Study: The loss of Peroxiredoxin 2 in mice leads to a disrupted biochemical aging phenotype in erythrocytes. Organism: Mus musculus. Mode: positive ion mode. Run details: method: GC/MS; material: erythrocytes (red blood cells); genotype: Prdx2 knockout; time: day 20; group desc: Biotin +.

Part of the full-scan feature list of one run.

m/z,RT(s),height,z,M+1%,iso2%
206.6,485,1.7e5,-,-,-
96.1,485,7.4e4,-,-,-
281.1,487,1.3e5,-,-,-
100.1,487,1.0e5,-,-,-
133.2,487,1.2e5,-,-,-
117.0,487,7.1e4,-,-,-
133.0,488,1.4e5,1,11,21
68.7,488,6.5e4,-,-,-
59.1,489,1.1e5,-,-,-
153.9,489,1.0e5,-,-,-
55.2,489,7.8e4,-,-,-
259.1,489,6.2e4,-,-,-
72.2,489,2.5e5,-,-,-
66.1,489,1.3e5,-,-,-
71.4,489,1.2e5,-,-,-
146.3,489,1.1e5,-,-,-
228.1,489,8.1e4,-,-,-
131.1,489,7.8e4,-,-,-
121.3,489,6.1e4,-,-,-
84.0,489,5.9e4,-,-,-
58.1,489,1.1e5,-,-,-
191.1,490,8.9e4,-,-,-
69.1,490,8.8e4,-,-,-
205.7,490,6.4e4,-,-,-
205.7,491,6.5e4,-,-,-
72.1,492,7.3e4,-,-,-
209.0,493,7.6e4,-,-,-
314.2,493,1.4e5,1,20,-
132.8,494,6.0e4,-,-,-
148.1,494,9.0e4,-,-,-
208.1,495,1.5e5,-,-,-
191.1,495,9.2e4,-,-,-
145.9,496,8.3e4,-,-,-
146.7,497,1.3e5,-,-,-
149.1,497,6.0e4,-,-,-
221.2,497,1.6e5,1,23,20
96.1,497,7.9e4,-,-,-
72.3,497,1.0e5,-,-,-
263.2,498,1.5e5,-,-,-
205.9,498,6.4e4,-,-,-
76.7,499,8.8e4,-,-,-
281.2,499,1.3e5,-,-,-
66.1,499,6.9e4,-,-,-
146.4,500,7.6e4,-,-,-
72.3,501,7.4e4,-,-,-
78.2,501,6.7e4,-,-,-
205.9,501,5.8e4,-,-,-
146.3,501,1.0e5,-,-,-
96.1,502,6.6e4,-,-,-
208.3,502,6.1e4,-,-,-
206.6,502,1.1e5,-,-,-
100.1,503,1.7e5,-,-,-
59.1,503,8.0e4,-,-,-
117.0,503,6.1e4,-,-,-
133.2,503,5.9e4,-,-,-
171.3,503,5.8e4,-,-,-
143.2,503,1.1e5,-,-,-
329.3,503,1.1e5,1,29,-
74.1,503,7.8e4,-,-,-
314.2,503,7.4e4,-,-,-
113.9,503,6.9e4,-,-,-
114.4,503,1.1e5,-,-,-
72.1,503,9.4e4,-,-,-
192.2,504,6.8e4,-,-,-
191.1,505,6.8e4,-,-,-
72.7,506,1.9e5,-,-,-
76.2,506,8.8e4,-,-,-
205.9,507,6.9e4,-,-,-
217.2,507,6.7e4,1,25,-
209.1,507,1.1e5,-,-,-
96.1,507,7.7e4,-,-,-
149.0,508,7.4e4,-,-,-
260.3,508,1.7e5,1,19,-
146.5,509,1.1e5,-,-,-
299.2,509,6.9e4,-,-,-
149.2,509,6.3e4,-,-,-
206.5,509,1.1e5,-,-,-
154.2,509,9.9e4,-,-,-
191.5,509,8.1e4,-,-,-
69.0,510,8.4e4,-,-,-
132.9,510,7.0e4,-,-,-
191.1,510,8.0e4,-,-,-
146.6,511,1.5e5,-,-,-
72.2,511,8.5e4,-,-,-
214.2,511,7.6e4,-,-,-
299.2,511,8.3e4,-,-,-
77.0,512,1.4e5,-,-,-
66.2,514,6.8e4,-,-,-
209.1,515,9.2e4,-,-,-
205.6,515,6.5e4,-,-,-
132.2,515,6.0e4,-,-,-
193.1,515,6.9e4,-,-,-
96.0,515,6.4e4,-,-,-
206.2,516,9.1e4,-,-,-
120.1,516,6.5e4,-,-,-
191.1,517,7.6e4,-,-,-
133.2,517,5.9e4,-,-,-
72.4,517,1.1e5,-,-,-
132.9,517,7.9e4,-,-,-
369.1,520,2.3e5,-,-,-
217.2,520,1.1e5,1,22,-
227.1,520,5.9e4,-,-,-
299.2,520,1.2e5,-,-,-
132.9,520,1.1e5,-,-,-
148.0,520,1.0e5,-,-,-
210.3,520,6.6e4,-,-,-
193.1,521,6.1e4,-,-,-
283.1,521,6.9e4,-,-,-
211.1,522,2.0e5,1,19,13
72.4,522,1.2e5,-,-,-
146.2,522,7.8e4,-,-,-
210.6,522,9.8e4,-,-,-
77.0,522,1.5e5,-,-,-
74.2,522,1.0e5,-,-,-
221.0,523,7.2e4,-,-,-
281.1,525,1.6e5,1,29,-
206.3,525,9.0e4,-,-,-
72.3,525,8.7e4,-,-,-
221.3,525,8.0e4,-,-,-
96.1,525,7.7e4,-,-,-
78.2,526,6.4e4,-,-,-
191.0,526,1.1e5,-,-,-
115.1,527,1.1e5,-,-,-
102.2,527,6.5e4,-,-,-
70.1,528,2.7e5,-,-,-
72.2,529,1.6e5,-,-,-
258.2,529,7.4e4,-,-,-
131.2,529,6.5e4,-,-,-
157.2,529,6.5e4,-,-,-
245.5,529,2.6e5,-,-,-
128.4,529,1.5e5,-,-,-
248.2,529,1.1e5,-,-,-
230.1,529,1.0e5,-,-,-
100.0,529,7.2e4,-,-,-
158.4,529,7.1e4,-,-,-
59.2,529,6.6e4,-,-,-
128.0,529,2.7e5,-,-,-
75.1,529,2.5e5,-,-,-
74.1,529,1.8e5,-,-,-
156.0,529,1.2e5,-,-,-
129.0,529,9.9e4,-,-,-
133.1,529,9.3e4,-,-,-
145.8,529,7.9e4,-,-,-
84.1,529,7.6e4,-,-,-
127.3,529,6.7e4,-,-,-
71.4,529,6.1e4,-,-,-
56.1,529,5.8e4,-,-,-
148.1,530,1.2e5,-,-,-
280.8,530,1.0e5,-,-,-
206.1,530,9.8e4,-,-,-
156.3,530,5.9e4,-,-,-
221.2,530,8.3e4,-,-,-
77.1,530,1.2e5,-,-,-
208.1,531,1.4e5,-,-,-
51.1,531,6.0e4,-,-,-
216.2,532,6.5e4,-,-,-
188.1,532,6.9e4,-,-,-
206.7,533,2.1e5,-,-,-
193.1,534,6.1e4,-,-,-
191.2,534,6.5e4,-,-,-
281.3,534,2.2e5,-,-,-
280.3,534,1.1e5,-,-,-
267.1,534,6.6e4,-,-,-
401.0,534,2.3e5,1,34,-
356.1,534,2.3e5,-,-,-
357.1,534,1.8e5,1,12,-
222.2,534,9.1e4,-,-,-
282.0,534,9.1e4,-,-,-
146.4,534,8.8e4,-,-,-
403.0,534,8.5e4,-,-,-
415.2,534,7.4e4,1,42,-
220.1,534,6.3e4,-,-,-
149.2,535,9.0e4,-,-,-
326.9,535,9.0e4,-,-,-
96.1,538,6.7e4,-,-,-
282.1,538,5.9e4,-,-,-
77.0,538,1.3e5,-,-,-
69.0,540,6.8e4,-,-,-
146.7,540,1.8e5,-,-,-
208.1,540,1.3e5,-,-,-
72.3,541,1.1e5,-,-,-
191.2,541,7.0e4,-,-,-
191.0,542,7.8e4,-,-,-
74.2,542,7.8e4,-,-,-
283.3,544,5.9e4,-,-,-
116.8,544,8.5e4,-,-,-
76.1,544,6.2e4,-,-,-
206.5,545,1.1e5,-,-,-
299.1,545,1.0e5,-,-,-
133.0,545,8.3e4,-,-,-
74.1,545,7.2e4,-,-,-
147.2,546,2.7e5,-,-,-
206.5,547,9.5e4,-,-,-
281.1,547,7.9e4,-,-,-
209.2,549,1.2e5,-,-,-
96.2,549,6.2e4,-,-,-
191.1,549,9.6e4,-,-,-
149.1,549,7.5e4,-,-,-
116.2,550,7.4e4,-,-,-
74.9,552,1.4e5,-,-,-
208.1,554,1.2e5,-,-,-
73.5,554,7.8e4,-,-,-
193.1,554,5.8e4,-,-,-
206.5,556,1.5e5,-,-,-
52.1,557,6.1e4,-,-,-
104.0,557,1.7e5,-,-,-
119.1,557,1.2e5,-,-,-
76.2,557,7.0e4,-,-,-
85.1,557,6.6e4,-,-,-
133.1,558,2.3e5,1,14,9
57.1,558,2.2e5,-,-,-
55.1,558,1.9e5,-,-,-
71.1,558,1.9e5,-,-,-
78.1,558,1.8e5,-,-,-
79.2,558,1.3e5,-,-,-
69.1,558,1.1e5,-,-,-
103.1,558,8.8e4,-,-,-
134.2,558,8.4e4,-,-,-
114.8,558,7.9e4,-,-,-
70.2,558,6.1e4,-,-,-
117.1,558,5.8e4,-,-,-
77.1,558,2.4e5,-,-,-
65.0,558,1.9e5,-,-,-
72.3,558,1.2e5,-,-,-
56.2,558,7.7e4,-,-,-
120.2,558,6.9e4,-,-,-
89.1,558,7.9e4,-,-,-
59.1,558,5.9e4,-,-,-
96.1,558,5.9e4,-,-,-
191.0,560,7.3e4,-,-,-
163.3,560,6.0e4,-,-,-
130.9,560,9.7e4,-,-,-
79.1,560,7.5e4,-,-,-
165.1,561,2.4e5,-,-,-
145.2,561,2.0e5,-,-,-
189.1,561,1.8e5,-,-,-
205.0,561,1.4e5,-,-,-
105.2,561,1.4e5,1,12,7
133.1,561,1.4e5,-,-,-
161.2,561,1.3e5,1,21,-
291.0,561,1.3e5,-,-,-
146.2,561,1.1e5,-,-,-
55.1,561,1.1e5,-,-,-
274.8,561,1.1e5,-,-,-
91.1,561,1.1e5,-,-,-
69.1,561,1.0e5,-,-,-
56.2,561,9.1e4,-,-,-
177.1,561,9.0e4,-,-,-
71.0,561,8.1e4,-,-,-
219.2,561,8.0e4,-,-,-
209.1,561,7.8e4,-,-,-
148.2,561,7.8e4,-,-,-
128.0,561,7.6e4,-,-,-
190.2,561,7.4e4,-,-,-
179.3,561,7.2e4,-,-,-
235.2,561,6.8e4,-,-,-
149.2,561,6.2e4,-,-,-
157.2,561,5.9e4,-,-,-
143.1,561,5.8e4,-,-,-
290.0,561,5.8e4,-,-,-
220.8,561,1.9e5,-,-,-
115.1,561,1.5e5,-,-,-
291.4,561,1.4e5,-,-,-
129.0,561,1.3e5,-,-,-
131.3,561,1.2e5,-,-,-
119.0,561,9.4e4,-,-,-
93.1,561,7.2e4,-,-,-
205.3,561,7.1e4,-,-,-
116.3,561,6.4e4,-,-,-
204.6,561,6.1e4,-,-,-
119.9,561,6.0e4,-,-,-
146.8,561,2.4e5,-,-,-
203.1,561,1.3e5,-,-,-
71.6,561,1.2e5,-,-,-
319.2,564,7.2e4,-,-,-
156.2,565,1.0e5,1,15,-
84.2,565,1.1e5,-,-,-
280.7,565,6.1e4,-,-,-
193.1,565,7.9e4,-,-,-
206.3,565,8.8e4,-,-,-
72.0,566,5.9e4,-,-,-
191.0,566,9.6e4,-,-,-
281.2,567,1.1e5,-,-,-
260.3,567,2.2e5,1,17,14
127.6,567,5.9e4,-,-,-
146.7,567,2.0e5,-,-,-
217.1,567,1.6e5,-,-,-
115.2,567,6.3e4,-,-,-
128.2,568,8.7e4,-,-,-
244.2,568,8.1e4,-,-,-
69.0,568,6.3e4,-,-,-
191.2,568,7.3e4,-,-,-
206.0,569,6.4e4,-,-,-
299.1,570,8.2e4,-,-,-
96.1,570,7.2e4,-,-,-
191.1,570,9.0e4,-,-,-
132.8,571,8.9e4,-,-,-
206.0,571,5.8e4,-,-,-
206.3,573,1.3e5,-,-,-
191.3,573,6.5e4,-,-,-
202.5,573,1.1e5,-,-,-
304.2,573,7.6e4,-,-,-
260.2,573,7.0e4,-,-,-
188.2,573,2.7e5,1,24,29
133.1,573,2.5e5,1,15,15
226.1,573,2.5e5,-,-,-
131.0,573,2.4e5,-,-,-
149.1,573,2.3e5,1,15,-
319.2,573,2.0e5,-,-,-
129.1,573,1.8e5,-,-,-
100.1,573,1.6e5,-,-,-
127.1,573,1.5e5,-,-,-
113.2,573,1.5e5,-,-,-
345.2,573,1.4e5,-,-,-
59.0,573,1.4e5,-,-,-
200.1,573,1.3e5,-,-,-
316.0,573,1.3e5,-,-,-
112.1,573,1.2e5,-,-,-
301.1,573,1.2e5,-,-,-
145.0,573,1.0e5,-,-,-
329.1,573,1.0e5,-,-,-
132.1,573,9.6e4,-,-,-
201.1,573,9.6e4,-,-,-
222.3,573,8.6e4,-,-,-
291.3,573,6.4e4,-,-,-
346.2,573,6.0e4,1,33,-
215.3,573,6.0e4,-,-,-
315.5,573,5.9e4,-,-,-
146.0,574,2.4e5,-,-,-
202.1,574,2.2e5,-,-,-
139.2,574,2.1e5,-,-,-
217.2,574,1.2e5,-,-,-
230.2,574,1.2e5,1,24,-
218.2,574,1.2e5,-,-,-
130.1,574,1.2e5,-,-,-
215.8,574,1.1e5,-,-,-
114.1,574,9.5e4,-,-,-
191.0,574,8.4e4,-,-,-
154.0,574,8.3e4,-,-,-
344.2,574,8.0e4,-,-,-
84.0,574,8.0e4,-,-,-
172.1,574,7.8e4,1,17,-
115.1,574,6.5e4,-,-,-
255.2,574,6.2e4,-,-,-
214.3,574,8.9e4,-,-,-
329.4,574,5.9e4,-,-,-
96.2,577,8.4e4,-,-,-
72.5,578,1.2e5,-,-,-
206.5,579,9.1e4,-,-,-
146.5,580,1.2e5,-,-,-
209.1,580,7.6e4,-,-,-
206.0,582,6.9e4,-,-,-
269.3,582,2.4e5,-,-,-
88.7,582,9.1e4,-,-,-
158.5,582,7.6e4,-,-,-
159.2,583,2.7e5,1,14,17
286.3,583,2.5e5,-,-,-
269.0,583,2.0e5,-,-,-
127.6,583,1.9e5,-,-,-
143.9,583,1.8e5,-,-,-
60.1,583,1.6e5,-,-,-
126.5,583,1.2e5,-,-,-
125.3,583,1.1e5,-,-,-
266.6,583,1.1e5,-,-,-
257.3,583,1.0e5,-,-,-
94.2,583,9.6e4,-,-,-
188.1,583,8.8e4,-,-,-
186.5,583,8.8e4,-,-,-
226.4,583,7.9e4,-,-,-
86.1,583,7.8e4,-,-,-
265.3,583,7.0e4,-,-,-
153.2,583,6.9e4,-,-,-
172.2,583,6.7e4,-,-,-
241.9,583,6.3e4,-,-,-
114.9,583,2.7e5,-,-,-
58.1,583,2.6e5,-,-,-
187.2,583,2.4e5,1,21,-
171.1,583,2.2e5,-,-,-
268.2,583,2.1e5,-,-,-
89.1,583,2.1e5,-,-,-
99.1,583,1.9e5,-,-,-
80.8,583,1.8e5,-,-,-
68.1,583,1.7e5,-,-,-
109.1,583,1.7e5,-,-,-
134.1,583,1.7e5,-,-,-
244.2,583,1.5e5,-,-,-
93.1,583,1.5e5,-,-,-
53.1,583,1.5e5,-,-,-
267.3,583,1.5e5,-,-,-
85.1,583,1.4e5,-,-,-
105.2,583,1.3e5,-,-,-
287.2,583,1.3e5,-,-,-
241.2,583,1.2e5,-,-,-
112.2,583,1.2e5,-,-,-
101.1,583,1.1e5,-,-,-
111.1,583,1.1e5,-,-,-
82.2,583,1.1e5,-,-,-
96.1,583,1.0e5,-,-,-
215.2,583,9.3e4,-,-,-
199.1,583,8.9e4,-,-,-
